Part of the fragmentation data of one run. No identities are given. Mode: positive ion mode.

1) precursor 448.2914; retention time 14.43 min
290.137=5,
390.269=100,
391.195=3,
393.148=2,
404.282=11,
430.387=4,
431.307=7,
432.139=2,
440.054=2

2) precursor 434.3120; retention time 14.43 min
98.984=100,
128.954=50,
190.906=9,
210.951=16,
244.999=13,
246.001=12,
247.853=10,
251.904=9,
296.738=9,
322.004=9,
350.040=9,
351.818=11,
352.198=10,
376.262=11

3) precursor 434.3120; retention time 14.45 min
209.185=8,
210.936=11,
321.026=23,
321.952=8,
322.959=84,
324.832=19,
344.066=9,
374.389=10,
375.223=16,
376.335=34,
378.203=21,
390.947=11,
416.325=69,
417.371=100

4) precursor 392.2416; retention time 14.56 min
207.113=8,
223.127=4,
289.180=3,
290.182=14,
306.182=16,
307.185=53,
308.192=100,
374.244=32,
392.246=42

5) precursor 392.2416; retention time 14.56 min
289.150=6,
290.171=22,
306.181=9,
307.195=28,
308.202=71,
309.149=10,
364.250=5,
374.259=100,
375.142=3

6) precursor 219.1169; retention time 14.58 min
91.090=100,
106.144=5,
131.069=7,
135.089=18,
141.099=47,
145.101=6,
149.192=14,
163.167=32,
175.131=7,
177.079=11,
178.099=6,
189.153=8,
191.090=6,
201.250=36

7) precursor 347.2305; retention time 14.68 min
174.100=9,
202.255=8,
206.124=85,
220.120=100,
221.230=12,
234.157=62,
248.168=30,
262.259=7,
273.217=13,
287.114=9,
288.127=10,
300.374=9,
301.246=7,
329.253=26

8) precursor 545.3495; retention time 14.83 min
184.947=22,
309.301=25,
320.215=30,
383.325=22,
441.233=27,
460.031=35,
461.102=30,
483.455=24,
485.148=59,
486.582=35,
487.396=34,
500.500=25,
527.504=100,
528.481=55

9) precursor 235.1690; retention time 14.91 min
95.036=10,
135.046=12,
137.147=10,
149.108=7,
151.033=44,
161.091=9,
165.083=36,
175.148=6,
177.162=8,
179.081=37,
193.152=12,
207.172=4,
217.159=100,
218.032=7

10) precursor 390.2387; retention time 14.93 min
223.139=4,
306.199=100,
307.267=20,
362.390=7,
372.384=6,
373.333=3

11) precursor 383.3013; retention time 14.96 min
149.060=30,
157.897=100,
158.905=10,
191.107=15,
205.122=13,
248.198=8,
261.149=9,
267.192=7,
268.213=6,
274.222=7,
295.952=7,
309.240=21,
327.076=7,
365.319=22

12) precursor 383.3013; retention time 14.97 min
149.028=11,
195.076=13,
251.211=28,
261.135=52,
267.199=12,
271.171=14,
295.231=11,
309.293=36,
313.196=11,
323.307=37,
325.269=14,
337.316=15,
365.357=100,
366.345=14

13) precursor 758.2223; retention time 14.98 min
147.066=20,
149.045=71,
184.074=13,
207.033=13,
221.084=45,
225.043=29,
281.051=100,
299.062=68,
326.967=14,
341.018=65,
344.975=17,
355.070=39,
359.029=55,
415.036=46

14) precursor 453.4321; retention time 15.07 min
148.956=2,
210.148=3,
226.151=50,
227.117=100,
228.126=41,
312.274=7,
365.228=3,
379.322=3,
393.292=5,
395.377=6,
407.450=2,
435.396=14,
436.340=6,
437.418=2

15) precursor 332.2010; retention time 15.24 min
193.057=26,
244.093=72,
248.094=15,
261.136=17,
269.075=16,
273.147=20,
279.159=22,
287.129=20,
288.195=15,
291.036=21,
296.146=65,
300.186=32,
314.296=100,
315.237=95

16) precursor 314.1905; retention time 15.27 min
105.033=15,
128.954=9,
149.060=15,
164.870=6,
202.920=11,
207.183=6,
224.986=6,
250.237=5,
296.295=100

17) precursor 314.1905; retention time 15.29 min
171.839=2,
187.182=3,
193.106=3,
198.109=2,
210.056=3,
218.051=2,
219.109=10,
229.057=5,
257.261=4,
258.237=4,
272.274=3,
287.259=3,
296.293=100,
297.171=69

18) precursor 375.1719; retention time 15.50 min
263.047=26,
319.110=98,
375.172=100

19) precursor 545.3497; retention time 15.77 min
119.131=2,
184.059=83,
185.122=28,
255.186=6,
391.368=3,
485.394=17,
489.492=11,
526.335=8,
527.477=100,
528.316=5

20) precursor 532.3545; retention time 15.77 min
319.108=3,
320.110=3,
375.172=50,
376.175=100,
431.234=26,
432.238=96,
487.303=4,
488.301=42,
532.360=2

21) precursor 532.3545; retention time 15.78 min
431.296=6,
432.305=19,
487.397=19,
488.389=100

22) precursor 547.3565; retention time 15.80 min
96.907=20,
121.065=34,
133.086=34,
167.980=67,
171.161=20,
183.893=20,
184.073=28,
263.024=23,
291.233=19,
375.171=100,
385.029=19,
431.408=20,
485.067=21,
491.441=21

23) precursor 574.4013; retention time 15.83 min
389.304=93,
403.269=24,
429.455=21,
431.350=32,
444.427=22,
462.453=22,
483.835=40,
487.419=100,
490.545=25,
502.391=23,
529.435=80,
556.264=85,
557.290=67,
565.813=32

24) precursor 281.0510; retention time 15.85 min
123.108=3,
149.065=3,
151.057=4,
155.160=5,
163.078=4,
165.097=4,
166.064=3,
179.160=5,
198.193=3,
221.237=3,
245.210=37,
246.223=38,
263.261=93,
264.239=100

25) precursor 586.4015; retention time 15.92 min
285.193=9,
425.407=10,
481.287=9,
487.253=17,
488.519=10,
501.158=17,
502.323=9,
512.195=12,
518.525=17,
525.298=11,
526.374=17,
568.450=40,
569.490=100,
575.543=13

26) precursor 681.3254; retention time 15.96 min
194.946=95,
250.155=13,
351.349=18,
395.463=36,
519.296=11,
593.082=11,
602.017=17,
605.603=24,
622.209=15,
623.524=39,
628.702=14,
637.182=15,
663.514=38,
664.621=100

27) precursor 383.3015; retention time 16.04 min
131.105=31,
149.060=100,
161.961=28,
166.020=28,
191.071=49,
205.122=39,
229.273=33,
238.922=31,
261.149=99,
293.212=85,
310.078=28,
327.079=49,
338.775=28,
365.331=33

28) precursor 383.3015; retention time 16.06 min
149.012=6,
175.101=5,
247.254=6,
261.197=25,
309.303=9,
311.210=22,
313.253=6,
323.197=13,
327.297=12,
337.327=6,
347.414=11,
351.375=8,
365.337=100,
366.313=14

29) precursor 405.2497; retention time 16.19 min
303.198=100,
307.268=3,
320.307=5,
331.236=10,
347.251=3,
375.298=77,
387.451=11,
388.381=4

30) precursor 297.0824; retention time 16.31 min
137.080=4,
181.099=8,
185.144=3,
193.041=5,
205.147=5,
219.096=47,
225.237=5,
241.203=3,
243.152=5,
251.302=5,
262.309=6,
279.250=92,
280.248=39,
281.055=100

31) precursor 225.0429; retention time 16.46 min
109.033=7,
113.043=5,
123.122=10,
151.138=6,
165.112=6,
167.190=6,
179.223=9,
180.969=8,
183.131=5,
189.213=14,
207.129=79,
208.129=15,
209.098=100,
211.184=17

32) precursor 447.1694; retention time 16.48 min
141.090=10,
176.947=5,
215.071=8,
222.941=13,
241.264=6,
258.980=19,
271.151=17,
279.107=20,
289.196=14,
307.139=5,
335.099=97,
391.072=100,
429.267=17,
431.016=21

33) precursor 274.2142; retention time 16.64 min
92.063=1,
128.954=14,
136.084=2,
147.116=2,
148.121=2,
164.117=2,
196.112=6,
200.150=2,
217.159=3,
218.162=10,
234.296=1,
256.215=4,
270.306=1,
274.212=100

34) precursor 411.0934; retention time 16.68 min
289.244=5,
299.319=10,
333.368=7,
339.393=7,
340.295=5,
354.286=100,
355.257=53,
369.198=7,
392.375=33,
393.428=53,
394.466=5,
395.414=42,
396.441=26,
402.361=8

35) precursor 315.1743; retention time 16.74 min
116.981=100,
120.954=3,
193.059=15,
195.005=5,
297.134=10

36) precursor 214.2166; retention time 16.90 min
103.016=8,
115.099=8,
142.082=8,
154.121=12,
156.185=7,
157.047=46,
158.034=64,
159.183=9,
161.159=20,
171.098=12,
178.229=14,
179.153=24,
196.192=45,
197.127=100

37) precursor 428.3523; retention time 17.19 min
98.984=100,
128.954=11,
140.944=7,
144.929=6,
149.044=12,
169.932=7,
178.124=7,
208.954=36,
324.989=10,
341.018=59,
343.221=10,
359.028=45,
386.722=8,
413.482=6

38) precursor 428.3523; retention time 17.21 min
208.924=17,
270.248=30,
299.044=40,
318.942=94,
323.389=13,
341.077=100,
343.321=12,
355.351=14,
359.006=29,
370.188=18,
371.146=19,
383.653=18,
410.341=28,
411.339=50

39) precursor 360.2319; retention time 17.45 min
128.954=100,
154.884=28,
164.923=31,
274.909=33,
287.720=26,
309.268=23,
340.672=25,
342.246=29

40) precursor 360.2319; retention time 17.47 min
136.172=12,
157.173=13,
181.106=14,
218.215=15,
221.281=12,
275.124=27,
275.953=16,
301.052=18,
303.217=17,
314.312=12,
315.204=17,
319.261=13,
342.374=75,
343.360=100

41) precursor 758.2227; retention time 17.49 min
147.066=12,
149.045=42,
184.074=25,
221.085=40,
225.043=21,
239.095=13,
281.051=100,
299.062=62,
341.018=54,
355.070=48,
359.029=45,
415.037=65,
429.089=33,
503.109=13

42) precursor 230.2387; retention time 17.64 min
109.073=24,
145.106=19,
161.005=23,
170.162=32,
174.196=29,
184.119=16,
186.088=16,
187.093=19,
188.132=100,
189.232=13,
197.180=12,
212.154=86,
213.099=89,
215.087=13

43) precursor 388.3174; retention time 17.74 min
244.226=6,
269.175=62,
270.180=6,
307.157=9,
325.100=12,
328.225=24,
331.189=8,
332.185=10,
343.202=24,
345.185=8,
352.249=7,
353.097=6,
370.254=41,
371.187=100

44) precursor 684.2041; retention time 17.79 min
147.066=7,
149.045=28,
207.033=8,
221.084=49,
225.043=28,
239.095=11,
281.051=15,
285.009=13,
299.062=13,
341.017=100,
355.070=58,
359.029=73,
400.985=16,
429.089=37

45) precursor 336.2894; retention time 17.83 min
147.057=26,
167.143=11,
220.193=3,
245.283=3,
248.266=3,
255.180=9,
273.175=100,
291.218=53,
294.082=2,
295.176=7,
318.341=27,
319.339=7,
320.007=3,
336.288=54

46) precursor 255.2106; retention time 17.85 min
109.051=7,
130.989=17,
145.063=30,
147.118=8,
157.079=8,
159.097=16,
171.104=20,
173.069=12,
185.143=23,
195.110=13,
199.142=100,
213.139=18,
237.195=36,
238.241=9

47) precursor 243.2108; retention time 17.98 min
121.027=20,
130.983=23,
133.008=17,
135.042=18,
145.033=36,
147.074=37,
159.072=46,
161.075=46,
173.079=100,
175.201=19,
187.095=91,
201.083=42,
215.121=43,
243.213=86

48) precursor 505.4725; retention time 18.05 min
243.162=8,
261.228=12,
278.179=72,
363.367=12,
364.297=100,
417.381=8,
431.289=5,
445.356=10,
447.389=5,
449.265=9,
469.437=6,
487.343=33,
488.271=92,
490.501=5

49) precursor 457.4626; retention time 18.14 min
90.990=5,
158.939=6,
199.915=6,
228.232=51,
229.236=100,
230.239=45,
295.193=6,
311.092=6,
314.749=5,
315.847=7,
351.332=5,
372.141=9,
400.796=5,
414.502=5

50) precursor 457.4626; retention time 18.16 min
228.223=51,
229.224=100,
230.227=54

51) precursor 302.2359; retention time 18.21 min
135.100=5,
168.142=2,
189.088=3,
191.886=2,
201.199=7,
239.239=3,
247.243=4,
256.170=4,
257.238=3,
259.193=3,
267.220=22,
275.303=4,
285.229=100

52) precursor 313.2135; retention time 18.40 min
115.144=8,
149.036=10,
173.075=12,
207.105=8,
229.054=10,
235.112=8,
253.199=13,
257.276=10,
271.229=8,
281.251=16,
284.354=15,
285.283=76,
295.231=100,
296.356=18

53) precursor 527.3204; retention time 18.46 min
134.977=6,
149.132=5,
191.043=80,
342.330=9,
398.163=71,
439.437=5,
453.523=12,
454.270=56,
467.359=5,
469.234=5,
471.268=4,
484.327=4,
509.325=52,
510.300=100

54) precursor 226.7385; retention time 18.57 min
109.107=2,
114.138=3,
125.065=3,
128.009=4,
142.137=4,
156.185=3,
170.156=2,
191.181=45,
192.143=7,
209.169=100,
210.145=13

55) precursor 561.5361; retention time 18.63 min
184.034=17,
406.700=13,
441.290=14,
443.307=35,
448.052=60,
461.303=40,
477.331=43,
500.436=13,
501.584=21,
502.314=28,
503.361=43,
505.357=14,
543.414=90,
544.428=100

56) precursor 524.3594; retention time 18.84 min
184.074=100,
185.077=22,
186.078=16

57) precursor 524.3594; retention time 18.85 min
184.009=100,
185.012=22,
186.081=20,
504.433=4,
506.388=82,
507.428=6

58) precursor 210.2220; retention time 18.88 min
122.080=4,
127.098=3,
134.111=4,
136.847=6,
138.105=5,
149.063=9,
150.133=5,
165.145=5,
168.213=5,
175.116=12,
175.937=4,
192.129=30,
193.103=100,
194.251=6

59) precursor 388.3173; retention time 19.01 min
123.016=8,
219.034=12,
255.218=9,
268.246=7,
269.235=11,
325.153=9,
328.158=11,
332.186=12,
343.263=20,
352.202=6,
357.944=8,
370.350=46,
371.278=61,
388.319=100

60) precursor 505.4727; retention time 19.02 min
100.023=8,
125.000=15,
143.018=7,
163.016=17,
163.203=7,
174.128=8,
181.026=15,
184.075=12,
289.120=7,
297.875=7,
432.229=8,
445.270=10,
446.275=100,
447.273=14

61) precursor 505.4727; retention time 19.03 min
221.135=9,
278.330=30,
364.355=30,
391.376=7,
433.391=7,
445.338=19,
446.394=81,
447.353=18,
469.459=6,
475.172=13,
487.512=87,
488.411=100,
489.684=7,
497.302=6

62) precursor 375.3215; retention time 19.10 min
124.972=17,
142.026=21,
155.062=27,
172.124=51,
188.123=72,
216.234=29,
217.131=15,
293.215=27,
316.299=23,
319.209=65,
320.171=18,
357.353=85,
358.373=45,
375.321=100

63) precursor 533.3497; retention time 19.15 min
391.474=14,
392.426=100,
393.994=5,
432.290=7,
473.334=5,
474.520=8,
475.451=6,
477.502=5,
487.349=12,
488.301=36,
497.468=4,
515.526=31,
516.419=8,
524.874=6

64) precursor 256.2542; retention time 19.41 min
143.085=2,
150.083=2,
151.116=2,
165.103=2,
219.192=8,
220.182=7,
221.190=52,
238.245=13,
239.220=100

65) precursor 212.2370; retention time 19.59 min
114.027=4,
128.044=3,
137.053=3,
142.106=3,
156.059=3,
177.096=38,
194.226=5,
195.096=100

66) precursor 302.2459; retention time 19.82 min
135.059=1,
149.051=1,
180.133=1,
187.001=1,
206.197=1,
242.093=1,
243.150=1,
245.215=1,
267.198=4,
276.168=1,
282.240=3,
284.297=27,
285.253=26,
302.242=100

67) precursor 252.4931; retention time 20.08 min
109.150=3,
123.125=3,
137.110=5,
138.108=3,
151.115=6,
179.127=3,
183.136=4,
193.099=8,
196.225=2,
211.008=7,
218.241=3,
234.213=8,
235.206=100,
236.199=15

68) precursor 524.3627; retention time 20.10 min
184.017=17,
185.099=6,
186.080=7,
463.286=23,
464.345=7,
504.374=4,
506.421=100,
507.462=6

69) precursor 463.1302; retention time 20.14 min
106.920=47,
128.953=100,
290.287=49,
364.682=37,
399.092=37

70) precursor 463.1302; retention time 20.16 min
128.891=6,
196.994=9,
255.239=8,
295.268=5,
309.242=10,
403.282=18,
405.463=11,
407.401=6,
420.388=8,
433.343=6,
444.511=30,
445.409=100,
446.293=51,
454.924=6

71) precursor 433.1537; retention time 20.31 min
159.028=2,
171.094=2,
215.079=10,
223.015=7,
244.975=10,
271.166=10,
279.082=28,
321.009=27,
335.184=75,
377.101=100,
398.381=2,
415.430=2,
416.422=10,
433.153=100

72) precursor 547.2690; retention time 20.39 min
220.967=7,
292.310=6,
293.360=11,
427.244=4,
459.553=4,
472.945=7,
475.724=5,
484.687=6,
485.491=7,
487.295=14,
489.368=7,
491.118=100,
529.359=38,
530.377=20

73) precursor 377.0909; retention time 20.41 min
215.133=3,
223.037=4,
279.087=16,
321.022=100,
321.999=3,
345.255=2,
359.289=3

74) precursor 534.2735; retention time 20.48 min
433.190=100,
478.241=16,
489.240=10

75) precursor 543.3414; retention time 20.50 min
215.103=15,
427.285=7,
457.953=13,
459.104=17,
480.557=7,
483.295=17,
485.354=100,
487.172=68,
498.329=7,
507.431=12,
508.454=14,
525.448=64,
526.343=36,
534.739=9

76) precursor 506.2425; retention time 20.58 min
252.271=4,
264.225=15,
365.434=18,
379.974=6,
417.485=5,
433.365=13,
446.423=6,
448.279=6,
450.123=5,
463.170=3,
487.707=8,
488.718=37,
489.340=100,
497.825=5

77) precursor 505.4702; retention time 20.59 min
184.025=12,
264.169=100,
405.026=6,
420.408=5,
421.309=8,
431.382=5,
445.308=21,
446.282=10,
447.339=8,
463.339=6,
469.672=7,
470.405=8,
487.424=39,
488.369=53

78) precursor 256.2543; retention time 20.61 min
129.068=2,
200.153=4,
219.219=7,
220.278=4,
221.196=50,
238.251=9,
239.233=100

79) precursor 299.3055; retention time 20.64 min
95.086=50,
98.038=27,
123.921=31,
216.172=32,
243.175=38,
251.254=59,
264.241=49,
269.270=42,
281.267=100

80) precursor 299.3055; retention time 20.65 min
140.136=11,
215.102=12,
229.171=7,
237.300=6,
239.272=12,
240.291=11,
243.299=14,
257.182=7,
263.305=9,
267.123=10,
281.274=100,
282.299=40,
283.114=12,
285.168=7

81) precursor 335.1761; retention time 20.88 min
123.099=5,
193.190=6,
205.097=4,
213.111=8,
215.156=5,
222.987=22,
243.105=43,
265.186=4,
271.236=32,
277.127=10,
279.085=100,
289.225=5,
299.337=7,
317.260=47

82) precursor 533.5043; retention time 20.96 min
245.253=6,
254.198=26,
263.175=10,
280.212=100,
433.111=19,
488.331=2,
515.518=2,
516.532=2

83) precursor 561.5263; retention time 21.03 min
245.163=3,
246.175=5,
263.257=6,
264.214=13,
265.224=8,
280.212=48,
281.203=100,
282.198=47,
502.418=2,
503.467=2,
504.469=3,
543.452=4,
544.451=3

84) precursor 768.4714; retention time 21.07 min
465.264=42,
488.393=91,
489.281=40,
627.594=31,
670.725=35,
680.373=36,
708.841=51,
709.536=40,
711.486=32,
712.357=46,
724.299=31,
750.493=100,
751.635=54,
759.119=43

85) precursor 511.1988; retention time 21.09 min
183.984=4,
455.174=100,
456.156=3,
492.425=12,
493.392=12

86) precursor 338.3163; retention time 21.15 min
212.219=7,
226.028=19,
240.168=14,
249.203=5,
256.035=8,
268.331=7,
281.303=4,
282.185=14,
292.283=5,
296.136=10,
303.317=24,
320.385=33,
321.380=88,
338.318=100

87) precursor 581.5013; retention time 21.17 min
302.251=13,
303.270=9,
441.535=17,
442.317=8,
449.417=9,
461.440=11,
497.136=9,
507.434=10,
521.479=23,
522.467=7,
525.525=9,
563.509=45,
564.453=27,
581.494=100

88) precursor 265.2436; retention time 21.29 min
109.040=5,
123.114=4,
124.058=5,
137.073=5,
149.087=5,
150.091=6,
151.060=5,
164.095=4,
165.112=5,
167.113=5,
177.119=4,
245.225=13,
246.292=8,
247.241=100

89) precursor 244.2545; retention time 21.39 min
109.039=12,
121.078=23,
133.038=28,
135.017=21,
137.048=11,
147.115=48,
149.017=38,
161.107=73,
163.146=42,
175.098=100,
177.065=14,
189.112=44,
203.139=23,
217.172=20

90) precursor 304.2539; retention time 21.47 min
149.137=2,
163.101=2,
177.093=2,
189.124=5,
191.176=2,
203.230=7,
220.197=2,
259.215=3,
269.226=14,
286.337=9,
287.240=73,
304.254=100

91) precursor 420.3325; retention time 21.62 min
171.116=39,
266.304=39,
403.292=100

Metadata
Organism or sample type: Homo sapiens
Mass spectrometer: LTQ Orbitrap Velos
This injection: material: Calu-3 2B4 cells; time: 12 hours; method: lipidomics, positive mode; treatment: icMERS-CoV infection
Study: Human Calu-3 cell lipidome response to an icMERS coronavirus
